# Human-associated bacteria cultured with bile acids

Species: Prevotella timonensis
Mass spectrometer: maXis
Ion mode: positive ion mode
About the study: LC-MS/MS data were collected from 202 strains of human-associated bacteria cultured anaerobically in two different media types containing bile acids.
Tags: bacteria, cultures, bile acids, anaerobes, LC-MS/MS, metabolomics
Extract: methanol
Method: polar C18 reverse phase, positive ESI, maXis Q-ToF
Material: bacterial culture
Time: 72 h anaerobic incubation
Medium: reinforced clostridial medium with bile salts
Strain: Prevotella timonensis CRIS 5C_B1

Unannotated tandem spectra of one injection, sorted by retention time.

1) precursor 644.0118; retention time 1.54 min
644.0065 (I=100)
641.3283 (I=9)
630.1687 (I=9)
602.0152 (I=14)
568.7677 (I=9)
533.3982 (I=9)
488.1949 (I=8)
481.1916 (I=9)
476.1786 (I=8)
457.2056 (I=13)
454.1271 (I=10)
434.3611 (I=10)
434.2509 (I=8)
425.2233 (I=10)
415.1996 (I=9)
395.2231 (I=8)
341.1888 (I=15)
331.2085 (I=14)
321.7038 (I=11)
189.0933 (I=8)
185.0856 (I=9)
133.0569 (I=10)

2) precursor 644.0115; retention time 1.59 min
644.0110 (I=100)
569.1995 (I=18)
542.3812 (I=17)
526.8049 (I=17)
509.1958 (I=17)
486.2169 (I=23)
460.1163 (I=17)
457.2087 (I=17)
432.1778 (I=17)
410.2057 (I=22)
397.2065 (I=22)
388.6944 (I=17)
383.1748 (I=20)
357.1761 (I=18)
289.9354 (I=18)
269.1524 (I=17)
262.1126 (I=18)
246.1029 (I=20)
245.1061 (I=27)
244.1245 (I=20)
230.1121 (I=22)
134.0668 (I=17)

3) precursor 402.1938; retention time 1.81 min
373.1701 (I=23)
332.1416 (I=25)
321.2029 (I=21)
245.0766 (I=22)
244.1299 (I=24)
240.1376 (I=24)
235.0971 (I=61)
223.1309 (I=20)
221.1301 (I=37)
187.1083 (I=43)
185.0918 (I=18)
173.1291 (I=17)
171.0743 (I=21)
169.1330 (I=22)
155.0819 (I=16)
152.0566 (I=20)
148.0610 (I=47)
130.0508 (I=30)
129.1006 (I=33)
86.0985 (I=37)
84.0818 (I=100)
84.0442 (I=28)

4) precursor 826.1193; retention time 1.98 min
624.0459 (I=2)
623.0308 (I=16)
622.0308 (I=100)
206.1005 (I=3)
205.0975 (I=7)
189.0758 (I=5)
188.0702 (I=29)
146.0585 (I=3)

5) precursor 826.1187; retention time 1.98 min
624.0347 (I=2)
623.0294 (I=13)
622.0281 (I=100)
206.0999 (I=3)
205.0970 (I=15)
189.0749 (I=3)
188.0707 (I=45)
146.0618 (I=3)

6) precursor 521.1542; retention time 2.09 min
489.1759 (I=6)
266.1228 (I=5)
260.0990 (I=7)
259.0937 (I=16)
245.0609 (I=24)
244.1681 (I=13)
241.0830 (I=15)
230.1395 (I=15)
228.1001 (I=6)
219.0614 (I=9)
217.0658 (I=48)
212.1285 (I=6)
201.0893 (I=12)
195.0768 (I=12)
188.0721 (I=16)
186.1252 (I=8)
148.0597 (I=10)
148.0199 (I=7)
147.0288 (I=7)
146.0269 (I=100)
136.0742 (I=8)
84.0457 (I=12)

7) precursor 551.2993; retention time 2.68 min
451.2426 (I=5)
438.2367 (I=11)
437.7362 (I=15)
389.2073 (I=10)
327.2139 (I=12)
326.2084 (I=100)
325.1877 (I=5)
230.1598 (I=4)
230.1117 (I=4)
229.1543 (I=30)
228.1328 (I=5)
222.1247 (I=5)
215.1402 (I=4)
200.1399 (I=36)
183.1509 (I=6)
183.1132 (I=7)
173.1283 (I=7)
155.1169 (I=6)
141.1015 (I=4)
129.1026 (I=4)
120.0804 (I=5)
86.0967 (I=12)

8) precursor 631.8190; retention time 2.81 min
615.2809 (I=7)
609.3386 (I=7)
399.1985 (I=7)
376.1867 (I=31)
371.1577 (I=12)
365.2198 (I=12)
358.2130 (I=13)
343.1675 (I=7)
341.1525 (I=10)
337.2255 (I=14)
279.1322 (I=7)
261.1562 (I=8)
261.1241 (I=60)
245.1271 (I=7)
233.1656 (I=11)
233.1295 (I=47)
231.1173 (I=11)
230.1140 (I=100)
213.0874 (I=10)
183.1497 (I=9)
120.0825 (I=10)
86.0958 (I=12)

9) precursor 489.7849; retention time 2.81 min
454.2429 (I=6)
453.2429 (I=20)
437.2162 (I=6)
425.2510 (I=20)
341.1606 (I=13)
340.1616 (I=35)
327.2087 (I=11)
326.2087 (I=59)
245.1278 (I=9)
244.1302 (I=11)
243.1346 (I=7)
230.1588 (I=20)
229.1564 (I=100)
227.1211 (I=9)
226.1175 (I=37)
213.1270 (I=6)
198.1228 (I=10)
183.1534 (I=6)
173.1284 (I=47)
120.0819 (I=8)
115.0878 (I=8)
86.0967 (I=25)

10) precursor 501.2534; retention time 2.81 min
454.2466 (I=8)
453.2480 (I=8)
399.2034 (I=10)
365.2193 (I=12)
340.1602 (I=10)
337.2221 (I=27)
329.1878 (I=9)
302.1548 (I=9)
252.1382 (I=11)
245.1311 (I=10)
233.1288 (I=15)
230.1130 (I=100)
226.1222 (I=10)
217.1335 (I=9)
215.1400 (I=22)
213.0878 (I=31)
183.1494 (I=19)
173.1281 (I=28)
155.0819 (I=30)
136.0750 (I=8)
120.0818 (I=13)
86.0966 (I=15)

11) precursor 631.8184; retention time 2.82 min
615.2876 (I=4)
610.3424 (I=4)
609.3398 (I=6)
587.2841 (I=4)
585.2737 (I=5)
376.1862 (I=14)
371.1617 (I=12)
366.2197 (I=4)
365.2196 (I=10)
343.1668 (I=7)
341.1526 (I=6)
337.2223 (I=16)
261.1234 (I=29)
233.1297 (I=19)
231.1180 (I=13)
230.1136 (I=100)
215.1392 (I=4)
213.0886 (I=8)
183.1505 (I=6)
155.0838 (I=4)
120.0810 (I=6)
86.0974 (I=6)

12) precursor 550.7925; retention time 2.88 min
439.1892 (I=4)
399.2046 (I=7)
366.2222 (I=6)
365.2194 (I=20)
360.1908 (I=4)
338.2267 (I=7)
337.2239 (I=37)
269.1606 (I=3)
263.1388 (I=6)
252.1348 (I=13)
245.1292 (I=8)
240.1724 (I=4)
235.1452 (I=17)
231.1164 (I=11)
230.1140 (I=100)
217.1339 (I=11)
213.0863 (I=13)
211.1455 (I=3)
183.1495 (I=14)
155.0821 (I=15)
136.0763 (I=15)
133.0619 (I=4)

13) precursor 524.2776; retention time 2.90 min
509.2443 (I=4)
508.2392 (I=18)
494.2760 (I=3)
480.2549 (I=4)
455.2665 (I=4)
426.7163 (I=8)
426.2102 (I=15)
425.7121 (I=67)
425.2098 (I=100)
417.1909 (I=4)
395.1469 (I=3)
377.1860 (I=16)
376.6850 (I=47)
342.1805 (I=4)
245.1159 (I=7)
217.1325 (I=6)
199.1431 (I=24)
171.1498 (I=61)
167.1166 (I=4)
126.0532 (I=3)
120.0816 (I=3)
86.0979 (I=5)

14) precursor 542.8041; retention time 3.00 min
518.2325 (I=22)
485.2224 (I=22)
446.6795 (I=20)
407.6734 (I=17)
385.1982 (I=14)
361.1960 (I=39)
360.1917 (I=100)
338.2317 (I=13)
337.2250 (I=18)
296.1985 (I=27)
264.1423 (I=20)
263.1387 (I=91)
244.1303 (I=29)
230.1104 (I=14)
229.1554 (I=33)
224.1390 (I=15)
215.1396 (I=26)
212.1004 (I=20)
183.1460 (I=12)
143.1171 (I=13)
120.0781 (I=25)
86.0968 (I=36)

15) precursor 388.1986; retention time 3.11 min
384.6706 (I=43)
370.1721 (I=23)
369.1678 (I=42)
368.6720 (I=76)
361.6705 (I=21)
360.1618 (I=27)
347.1789 (I=21)
345.6650 (I=39)
337.1546 (I=24)
326.6556 (I=15)
320.1398 (I=24)
313.1341 (I=18)
297.1465 (I=33)
217.1354 (I=15)
197.1260 (I=20)
193.0954 (I=21)
181.0960 (I=15)
177.1033 (I=34)
171.1498 (I=100)
166.0900 (I=15)
86.0943 (I=25)

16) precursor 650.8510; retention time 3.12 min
609.3392 (I=7)
595.3268 (I=7)
594.3239 (I=11)
512.2823 (I=5)
399.1999 (I=5)
366.2241 (I=4)
365.2161 (I=18)
338.2290 (I=5)
337.2239 (I=19)
300.1905 (I=27)
245.1292 (I=5)
244.1312 (I=5)
231.1169 (I=8)
230.1134 (I=100)
213.1222 (I=11)
213.0873 (I=9)
201.1237 (I=29)
183.1505 (I=8)
173.1288 (I=15)
136.0757 (I=5)
133.0608 (I=5)
86.0962 (I=6)

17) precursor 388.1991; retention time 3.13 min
386.1734 (I=28)
372.1692 (I=15)
369.1747 (I=33)
368.6765 (I=52)
361.6600 (I=40)
345.6643 (I=17)
342.1752 (I=17)
320.1468 (I=16)
314.6817 (I=15)
307.0946 (I=19)
300.0867 (I=21)
297.1415 (I=57)
289.1431 (I=14)
199.1421 (I=19)
177.0995 (I=17)
171.1488 (I=100)
120.0805 (I=29)

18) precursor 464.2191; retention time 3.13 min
464.2176 (I=36)
409.1809 (I=6)
408.6851 (I=11)
408.1788 (I=66)
407.6747 (I=100)
391.6847 (I=5)
358.1541 (I=5)
337.1127 (I=5)
322.1955 (I=5)
298.1432 (I=5)
289.1443 (I=5)
283.1487 (I=5)
264.1382 (I=7)
255.1477 (I=5)
232.0795 (I=5)
230.1666 (I=6)
217.1337 (I=8)
217.0971 (I=5)
204.9934 (I=5)
183.1480 (I=5)
168.1132 (I=5)
136.0750 (I=23)

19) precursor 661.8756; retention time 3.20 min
593.3624 (I=9)
584.3237 (I=13)
583.3245 (I=19)
498.3105 (I=8)
496.3110 (I=32)
486.2550 (I=9)
456.2717 (I=9)
397.2459 (I=16)
346.2177 (I=10)
342.1837 (I=13)
338.1392 (I=9)
297.1903 (I=17)
246.1150 (I=20)
245.1139 (I=100)
242.1492 (I=9)
230.1118 (I=10)
229.1522 (I=10)
228.1051 (I=9)
171.0775 (I=8)
129.0997 (I=13)
101.0739 (I=10)
86.0931 (I=8)

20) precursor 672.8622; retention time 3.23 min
672.8708 (I=17)
496.3153 (I=17)
474.2818 (I=51)
473.2772 (I=100)
397.2402 (I=17)
377.2143 (I=12)
316.1845 (I=17)
299.1913 (I=12)
298.1784 (I=22)
296.1964 (I=15)
280.1696 (I=11)
245.1135 (I=20)
234.1587 (I=14)
229.1484 (I=13)
227.1728 (I=13)
200.1120 (I=12)
198.1267 (I=13)
197.1292 (I=12)
171.1121 (I=19)
169.1325 (I=11)
120.0782 (I=16)
86.0945 (I=13)

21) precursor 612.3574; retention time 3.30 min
584.3187 (I=27)
583.3287 (I=68)
555.3301 (I=18)
455.2690 (I=25)
454.2298 (I=27)
427.2695 (I=23)
345.1827 (I=29)
344.1883 (I=26)
342.1801 (I=16)
298.2076 (I=22)
245.1167 (I=36)
229.1228 (I=15)
227.1009 (I=49)
209.0890 (I=15)
199.1423 (I=100)
197.1315 (I=43)
195.1102 (I=36)
171.1510 (I=66)
120.0827 (I=40)
118.0851 (I=21)
102.0561 (I=24)
86.0994 (I=25)

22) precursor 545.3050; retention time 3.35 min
539.2397 (I=17)
464.2493 (I=15)
435.2621 (I=14)
419.6625 (I=14)
418.8776 (I=13)
395.2126 (I=13)
384.2386 (I=26)
383.2258 (I=32)
300.1932 (I=24)
286.1749 (I=12)
275.1105 (I=12)
261.1180 (I=13)
254.1194 (I=13)
229.1584 (I=46)
217.1349 (I=38)
205.0998 (I=15)
201.1221 (I=23)
196.1212 (I=13)
173.1289 (I=100)
136.0754 (I=29)
130.9994 (I=12)
86.0964 (I=36)

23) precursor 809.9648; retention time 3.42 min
765.4304 (I=3)
720.6586 (I=2)
693.0101 (I=2)
688.3120 (I=2)
638.3544 (I=7)
636.3566 (I=3)
622.0300 (I=3)
459.2673 (I=4)
409.2465 (I=3)
362.1994 (I=3)
361.1919 (I=19)
360.1921 (I=100)
352.0790 (I=2)
291.1378 (I=2)
264.1360 (I=2)
263.1412 (I=13)
226.1225 (I=3)
219.1128 (I=2)
200.1462 (I=4)
195.1125 (I=6)
126.0559 (I=3)
86.0974 (I=3)

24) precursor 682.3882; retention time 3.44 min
679.8535 (I=16)
638.3690 (I=21)
637.3494 (I=10)
620.9427 (I=12)
592.3171 (I=10)
546.7955 (I=10)
523.3061 (I=12)
519.2938 (I=10)
453.2542 (I=16)
389.2020 (I=16)
387.1900 (I=10)
361.1891 (I=19)
360.1932 (I=39)
355.0427 (I=11)
342.1783 (I=14)
340.1570 (I=21)
302.1159 (I=11)
296.1997 (I=13)
263.1398 (I=100)
198.1343 (I=18)
126.0544 (I=19)
86.0949 (I=16)

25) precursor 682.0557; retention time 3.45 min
679.8799 (I=16)
653.3401 (I=12)
615.3259 (I=13)
594.3370 (I=13)
572.7414 (I=12)
554.9355 (I=12)
522.2755 (I=12)
504.4723 (I=15)
486.2598 (I=13)
453.2434 (I=23)
425.2625 (I=14)
361.1929 (I=16)
360.1897 (I=100)
357.2488 (I=13)
296.1970 (I=16)
294.1855 (I=15)
263.1416 (I=69)
244.1323 (I=18)
164.1058 (I=12)
163.0238 (I=13)
120.0786 (I=19)
102.0589 (I=11)

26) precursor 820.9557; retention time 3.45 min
708.3933 (I=17)
707.8884 (I=88)
707.3926 (I=99)
699.3038 (I=15)
693.3409 (I=15)
669.3531 (I=16)
644.0043 (I=17)
642.2792 (I=17)
601.3356 (I=15)
566.3546 (I=15)
560.2086 (I=15)
527.7891 (I=18)
424.4789 (I=16)
361.1938 (I=39)
360.1936 (I=100)
263.1418 (I=20)
253.1391 (I=15)
245.1118 (I=15)
215.1335 (I=16)
201.1215 (I=28)
200.1438 (I=20)
155.0834 (I=17)

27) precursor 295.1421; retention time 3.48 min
259.1403 (I=9)
232.9684 (I=8)
230.1390 (I=8)
230.0873 (I=10)
223.1291 (I=7)
222.1456 (I=8)
222.1221 (I=7)
194.9321 (I=10)
186.1131 (I=10)
174.9093 (I=9)
164.9509 (I=10)
155.0759 (I=8)
138.0565 (I=12)
133.0687 (I=9)
131.0713 (I=10)
131.0488 (I=7)
130.0632 (I=9)
127.9536 (I=9)
121.0798 (I=11)
120.0796 (I=100)
117.9993 (I=8)
84.9593 (I=21)

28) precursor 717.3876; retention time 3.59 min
684.4006 (I=9)
682.3951 (I=17)
607.3378 (I=14)
585.3229 (I=10)
584.3345 (I=12)
583.3227 (I=21)
509.2814 (I=12)
508.2794 (I=26)
480.2816 (I=11)
473.3042 (I=13)
472.2955 (I=8)
409.2126 (I=23)
381.2156 (I=24)
358.1957 (I=8)
342.1852 (I=24)
268.2021 (I=15)
261.1451 (I=11)
245.1135 (I=100)
228.1321 (I=9)
200.1360 (I=9)
169.1389 (I=10)
86.0976 (I=23)

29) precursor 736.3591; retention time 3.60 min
736.3597 (I=100)
688.8425 (I=16)
671.8506 (I=15)
671.3719 (I=13)
649.0154 (I=14)
644.0079 (I=28)
633.3300 (I=14)
624.8156 (I=15)
596.7173 (I=15)
541.8068 (I=12)
514.1628 (I=15)
513.5560 (I=14)
507.2676 (I=15)
458.9282 (I=13)
314.1546 (I=14)
313.1224 (I=12)
230.1067 (I=13)
229.1553 (I=25)
205.1089 (I=13)
202.1349 (I=13)
169.1396 (I=15)
84.0439 (I=13)

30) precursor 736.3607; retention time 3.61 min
736.3678 (I=100)
727.3624 (I=14)
727.0832 (I=10)
708.3986 (I=9)
698.6904 (I=10)
684.2944 (I=12)
644.0107 (I=10)
630.8243 (I=13)
630.3122 (I=15)
600.3275 (I=24)
550.2797 (I=14)
508.2690 (I=13)
428.7346 (I=10)
394.1935 (I=13)
360.1919 (I=10)
251.1472 (I=9)
246.1242 (I=22)
245.1096 (I=13)
244.1273 (I=18)
175.1178 (I=10)
121.0832 (I=9)
86.0977 (I=24)

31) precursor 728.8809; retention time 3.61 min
717.9598 (I=29)
658.3959 (I=22)
621.3207 (I=26)
607.3401 (I=28)
577.5574 (I=24)
509.2784 (I=28)
508.2730 (I=100)
493.3073 (I=26)
480.2729 (I=42)
448.9854 (I=21)
425.2109 (I=31)
410.2159 (I=32)
409.2178 (I=63)
339.0977 (I=21)
298.1634 (I=21)
279.0935 (I=28)
247.1234 (I=32)
245.1135 (I=63)
227.0977 (I=56)
183.1165 (I=31)
169.1316 (I=30)
150.0606 (I=23)

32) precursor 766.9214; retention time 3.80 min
654.6928 (I=17)
607.3425 (I=14)
584.3259 (I=29)
583.3263 (I=33)
579.3418 (I=14)
538.6661 (I=15)
509.2599 (I=20)
508.2775 (I=100)
493.7866 (I=15)
480.2752 (I=24)
472.2363 (I=16)
456.2440 (I=15)
455.2668 (I=15)
410.2069 (I=19)
409.2102 (I=45)
381.2085 (I=19)
345.1917 (I=20)
344.1790 (I=34)
268.1990 (I=27)
245.1382 (I=18)
228.1064 (I=16)
197.1317 (I=14)

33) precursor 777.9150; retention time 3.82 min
633.6749 (I=13)
630.3249 (I=15)
629.2972 (I=18)
622.0286 (I=15)
608.3481 (I=18)
584.3209 (I=17)
583.3488 (I=15)
549.9929 (I=17)
537.2642 (I=14)
508.2745 (I=100)
494.2273 (I=25)
480.3114 (I=18)
480.2723 (I=17)
415.9877 (I=16)
410.2085 (I=18)
409.2138 (I=46)
403.1921 (I=17)
382.2101 (I=17)
344.1854 (I=52)
310.1420 (I=17)
227.1122 (I=22)
157.0811 (I=23)

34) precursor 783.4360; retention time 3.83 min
767.0791 (I=38)
741.7558 (I=36)
736.8491 (I=47)
731.5072 (I=36)
716.9268 (I=52)
680.6589 (I=34)
614.8135 (I=51)
591.4323 (I=41)
586.6009 (I=36)
581.7310 (I=35)
480.8210 (I=43)
432.8781 (I=32)
409.2190 (I=39)
354.1994 (I=34)
344.1833 (I=100)
331.1909 (I=35)
326.1720 (I=47)
310.1452 (I=34)
270.1513 (I=67)
256.1646 (I=36)
245.1129 (I=36)
132.1023 (I=37)

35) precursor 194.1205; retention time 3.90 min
174.8631 (I=6)
151.0687 (I=7)
136.0500 (I=22)
135.0450 (I=100)
124.0349 (I=12)
122.0999 (I=9)
107.0486 (I=46)
104.0099 (I=6)
102.9689 (I=8)
100.0165 (I=8)
96.0425 (I=6)

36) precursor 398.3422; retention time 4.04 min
398.3438 (I=100)
390.7639 (I=8)
351.9720 (I=10)
320.8813 (I=12)
297.9521 (I=10)
296.9326 (I=7)
280.9489 (I=9)
274.0383 (I=6)
264.8868 (I=6)
260.2741 (I=11)
252.0589 (I=14)
251.9830 (I=5)
237.0974 (I=9)
209.9549 (I=11)
206.9302 (I=6)
204.9786 (I=7)
196.9477 (I=8)
184.1469 (I=7)
153.0343 (I=7)
147.0022 (I=9)
98.9881 (I=8)
92.0335 (I=8)

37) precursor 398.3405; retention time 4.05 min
398.3376 (I=100)
396.3316 (I=8)
344.8629 (I=8)
337.9398 (I=7)
326.8409 (I=10)
312.9127 (I=9)
308.3712 (I=8)
306.9791 (I=8)
272.9611 (I=9)
262.0437 (I=9)
260.8878 (I=7)
254.9264 (I=8)
245.9818 (I=10)
234.1064 (I=8)
188.9202 (I=8)
166.0407 (I=10)
115.9589 (I=17)
98.9755 (I=8)
98.9226 (I=7)
89.0620 (I=10)
86.0985 (I=9)
84.9629 (I=9)

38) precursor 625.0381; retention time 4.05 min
623.0321 (I=19)
622.0287 (I=100)
558.0126 (I=3)
540.0053 (I=12)
477.9894 (I=6)
475.9941 (I=3)
455.9847 (I=2)
413.9802 (I=2)
393.9708 (I=3)
331.9543 (I=2)

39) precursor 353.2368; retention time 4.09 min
327.9198 (I=11)
312.9244 (I=9)
310.3448 (I=9)
298.8226 (I=10)
297.1868 (I=8)
290.0012 (I=9)
286.0605 (I=11)
235.8585 (I=10)
234.1981 (I=10)
233.1909 (I=100)
232.8525 (I=8)
231.0459 (I=8)
227.1450 (I=9)
225.2208 (I=9)
217.1643 (I=15)
201.1563 (I=8)
195.1234 (I=11)
195.0039 (I=9)
186.9238 (I=14)
165.0046 (I=8)
161.0444 (I=9)
140.0661 (I=11)

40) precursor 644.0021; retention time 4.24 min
644.0111 (I=100)
622.0419 (I=10)
602.0300 (I=8)
586.0616 (I=8)
584.7507 (I=10)
539.8373 (I=14)
491.0005 (I=8)
490.8786 (I=9)
454.8534 (I=9)
382.7849 (I=8)
378.8571 (I=8)
378.2305 (I=8)
346.9205 (I=10)
299.1475 (I=11)
273.1598 (I=9)
239.0801 (I=8)
235.1092 (I=10)
232.8856 (I=14)
216.0989 (I=8)
158.9549 (I=8)
89.0594 (I=9)
87.0993 (I=8)

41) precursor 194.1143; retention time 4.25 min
194.1150 (I=6)
150.0550 (I=7)
144.0383 (I=11)
136.1136 (I=10)
136.0465 (I=8)
135.0448 (I=100)
125.9653 (I=4)
124.1044 (I=7)
111.0802 (I=8)
108.0505 (I=6)
107.0490 (I=70)
96.9964 (I=5)
95.0496 (I=8)
91.0528 (I=7)
80.0579 (I=12)

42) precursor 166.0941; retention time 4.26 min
161.0109 (I=5)
158.0190 (I=8)
149.0246 (I=9)
134.0772 (I=11)
134.0109 (I=7)
123.0822 (I=7)
121.0768 (I=9)
120.0785 (I=26)
109.0527 (I=9)
103.0559 (I=19)
102.9734 (I=11)
91.0557 (I=8)
86.9939 (I=9)
84.9606 (I=100)
79.0586 (I=8)

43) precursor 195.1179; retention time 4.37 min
193.1578 (I=4)
178.1220 (I=7)
173.9915 (I=6)
169.1344 (I=9)
167.0238 (I=5)
152.8935 (I=7)
136.0479 (I=20)
135.0437 (I=100)
125.9641 (I=4)
116.0004 (I=5)
107.0490 (I=41)
99.9862 (I=4)
95.0509 (I=9)
84.9606 (I=18)

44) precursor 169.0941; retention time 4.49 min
139.9767 (I=9)
136.9469 (I=14)
120.9788 (I=10)
119.0107 (I=9)
105.0314 (I=10)
98.0622 (I=9)
88.9523 (I=8)
84.9590 (I=100)

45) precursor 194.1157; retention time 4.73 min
179.0027 (I=9)
155.9816 (I=5)
155.0368 (I=6)
153.1480 (I=11)
149.1081 (I=6)
135.0436 (I=100)
123.0928 (I=5)
123.0760 (I=5)
107.0877 (I=14)
107.0509 (I=63)
83.9290 (I=7)

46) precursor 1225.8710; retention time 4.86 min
819.5906 (I=4)
818.5861 (I=14)
817.5822 (I=29)
800.5773 (I=5)
799.5726 (I=9)
781.5600 (I=3)
392.2886 (I=2)
391.2842 (I=8)
375.2814 (I=4)
374.2774 (I=26)
373.2739 (I=100)
356.2672 (I=11)
355.2635 (I=44)

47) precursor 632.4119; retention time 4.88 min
483.2647 (I=7)
466.2565 (I=7)
465.2532 (I=23)
448.2477 (I=4)
447.2433 (I=15)
437.2688 (I=2)
432.2817 (I=3)
431.2773 (I=12)
428.2704 (I=2)
419.2619 (I=3)
410.2602 (I=2)
374.2764 (I=9)
373.2740 (I=23)
357.2703 (I=5)
356.2668 (I=28)
355.2632 (I=100)
337.2532 (I=4)
319.2416 (I=2)
245.1527 (I=2)

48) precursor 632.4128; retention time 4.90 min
484.2622 (I=3)
483.2641 (I=7)
466.2577 (I=7)
465.2504 (I=29)
448.2474 (I=5)
447.2430 (I=19)
432.2810 (I=5)
431.2770 (I=17)
429.2345 (I=3)
419.2643 (I=3)
410.7558 (I=2)
374.2770 (I=8)
373.2732 (I=26)
357.2674 (I=5)
356.2668 (I=32)
355.2633 (I=100)
337.2531 (I=6)
245.1543 (I=4)

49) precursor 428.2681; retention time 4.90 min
411.2220 (I=5)
393.2083 (I=3)
374.2761 (I=3)
373.2738 (I=7)
357.2682 (I=3)
356.2659 (I=29)
355.2635 (I=100)
338.2562 (I=2)
337.2549 (I=4)
245.1536 (I=6)
227.1752 (I=3)
227.1421 (I=2)
213.1657 (I=4)
199.1495 (I=3)
161.1327 (I=2)

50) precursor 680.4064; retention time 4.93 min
652.3754 (I=6)
651.3950 (I=7)
633.3985 (I=5)
623.9216 (I=7)
623.4098 (I=6)
614.4250 (I=6)
465.2478 (I=10)
456.2410 (I=5)
453.2713 (I=6)
447.2353 (I=8)
437.7664 (I=12)
431.2805 (I=5)
428.7747 (I=5)
410.7604 (I=6)
374.2751 (I=15)
373.2729 (I=34)
356.3314 (I=5)
356.2645 (I=26)
355.2635 (I=100)
337.2512 (I=14)
319.2379 (I=6)
245.1517 (I=6)

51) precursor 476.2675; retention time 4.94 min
466.2633 (I=19)
465.2530 (I=87)
456.2469 (I=31)
454.2689 (I=8)
449.2537 (I=7)
447.2390 (I=56)
433.2841 (I=17)
432.2803 (I=28)
429.2328 (I=15)
428.7419 (I=7)
427.1936 (I=8)
422.8508 (I=9)
411.2229 (I=12)
407.0703 (I=12)
356.2721 (I=40)
355.2657 (I=100)
338.2529 (I=8)
313.1025 (I=8)
185.1281 (I=8)
163.1132 (I=8)
148.1180 (I=11)
147.1201 (I=9)

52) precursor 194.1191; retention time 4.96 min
194.1184 (I=18)
175.0920 (I=12)
160.9390 (I=11)
149.0418 (I=8)
136.0463 (I=13)
135.0439 (I=100)
122.0674 (I=9)
110.0721 (I=8)
109.8447 (I=5)
108.0509 (I=10)
107.0497 (I=39)
96.0471 (I=10)

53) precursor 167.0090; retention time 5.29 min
137.0822 (I=9)
134.9389 (I=8)
133.9891 (I=7)
131.0420 (I=9)
125.0898 (I=13)
122.1390 (I=4)
120.0828 (I=36)
93.0711 (I=8)
84.9599 (I=100)
81.0697 (I=10)

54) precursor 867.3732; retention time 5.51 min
656.7307 (I=4)
615.6754 (I=3)
610.3295 (I=4)
483.9076 (I=3)
468.7526 (I=3)
459.1928 (I=3)
456.1772 (I=3)
455.1708 (I=11)
454.1710 (I=23)
453.3392 (I=3)
453.1649 (I=100)
451.4994 (I=3)
439.1955 (I=3)
372.9096 (I=3)
238.8944 (I=4)
226.9557 (I=3)
216.9225 (I=3)
205.1681 (I=3)
172.0923 (I=2)
155.0020 (I=2)
130.1004 (I=3)
90.9789 (I=3)

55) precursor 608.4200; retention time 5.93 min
468.2749 (I=5)
467.2677 (I=16)
451.2581 (I=3)
450.2614 (I=6)
449.2579 (I=26)
432.2499 (I=3)
431.2484 (I=15)
413.2423 (I=3)
412.2688 (I=4)
403.7721 (I=3)
403.2665 (I=5)
394.2668 (I=3)
359.2856 (I=4)
358.2838 (I=31)
357.2790 (I=100)
339.2676 (I=5)
275.1998 (I=2)
247.1697 (I=2)
221.1540 (I=3)
215.1803 (I=2)
161.1347 (I=3)
95.0878 (I=2)

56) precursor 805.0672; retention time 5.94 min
608.9198 (I=3)
608.4196 (I=4)
434.2956 (I=4)
433.2921 (I=18)
417.2890 (I=3)
416.2848 (I=22)
415.2816 (I=100)
357.2799 (I=3)

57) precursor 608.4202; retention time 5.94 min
608.4144 (I=4)
468.2712 (I=3)
467.2665 (I=13)
450.2660 (I=5)
449.2567 (I=25)
432.2557 (I=2)
431.2455 (I=16)
413.2740 (I=3)
412.7735 (I=3)
403.7731 (I=2)
403.2705 (I=3)
394.2634 (I=3)
359.2845 (I=6)
358.2818 (I=27)
357.2795 (I=100)
339.2658 (I=5)
275.2014 (I=3)
261.1822 (I=3)
247.1725 (I=4)
243.2095 (I=3)
175.1478 (I=3)
135.1174 (I=3)

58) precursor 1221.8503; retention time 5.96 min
832.5690 (I=3)
831.5601 (I=14)
830.5605 (I=46)
829.5566 (I=100)
828.5345 (I=4)
827.5350 (I=6)
826.5479 (I=8)
825.5484 (I=25)
824.5424 (I=24)
823.5401 (I=8)
438.2668 (I=13)
437.2632 (I=51)

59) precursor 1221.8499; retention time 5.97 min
832.5641 (I=3)
831.5654 (I=14)
830.5602 (I=50)
829.5582 (I=100)
829.4480 (I=2)
827.5466 (I=6)
826.5483 (I=8)
825.5433 (I=16)
824.5441 (I=17)
823.5392 (I=3)
635.3777 (I=2)
455.2646 (I=2)
439.2738 (I=3)
438.2672 (I=13)
437.2639 (I=44)

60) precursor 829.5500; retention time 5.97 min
829.5618 (I=34)
825.5493 (I=5)
791.5735 (I=2)
757.5189 (I=2)
756.5473 (I=3)
755.5063 (I=3)
636.8376 (I=3)
633.9051 (I=4)
629.3962 (I=4)
550.2549 (I=3)
455.2726 (I=3)
439.2865 (I=2)
439.1966 (I=4)
438.2677 (I=29)
438.1975 (I=8)
437.2640 (I=100)
437.1930 (I=36)
433.3034 (I=4)
433.2681 (I=3)
416.2801 (I=4)
415.2800 (I=13)
357.2803 (I=3)

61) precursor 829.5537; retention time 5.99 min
829.5654 (I=6)
825.5419 (I=3)
758.5152 (I=4)
757.5316 (I=5)
573.2451 (I=3)
455.2774 (I=3)
451.2597 (I=2)
439.2706 (I=4)
439.1999 (I=2)
438.2642 (I=18)
438.1998 (I=4)
437.2654 (I=100)
437.1935 (I=14)
357.2811 (I=3)

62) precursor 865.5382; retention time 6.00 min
817.2409 (I=6)
800.4095 (I=6)
756.1124 (I=8)
748.9334 (I=5)
657.9651 (I=7)
611.1794 (I=9)
538.0932 (I=7)
476.2502 (I=5)
475.2428 (I=35)
474.2460 (I=26)
473.2393 (I=100)
468.2705 (I=8)
467.2694 (I=8)
464.9900 (I=5)
438.2707 (I=11)
437.2710 (I=12)
404.8785 (I=5)
358.2798 (I=7)
230.9303 (I=7)
229.0708 (I=5)
82.9465 (I=6)
80.9482 (I=12)

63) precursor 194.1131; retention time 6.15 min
194.1165 (I=21)
176.1008 (I=9)
174.0908 (I=5)
142.0658 (I=10)
139.1084 (I=6)
135.0439 (I=100)
110.9431 (I=6)
109.0599 (I=8)
107.0486 (I=40)
105.0742 (I=14)
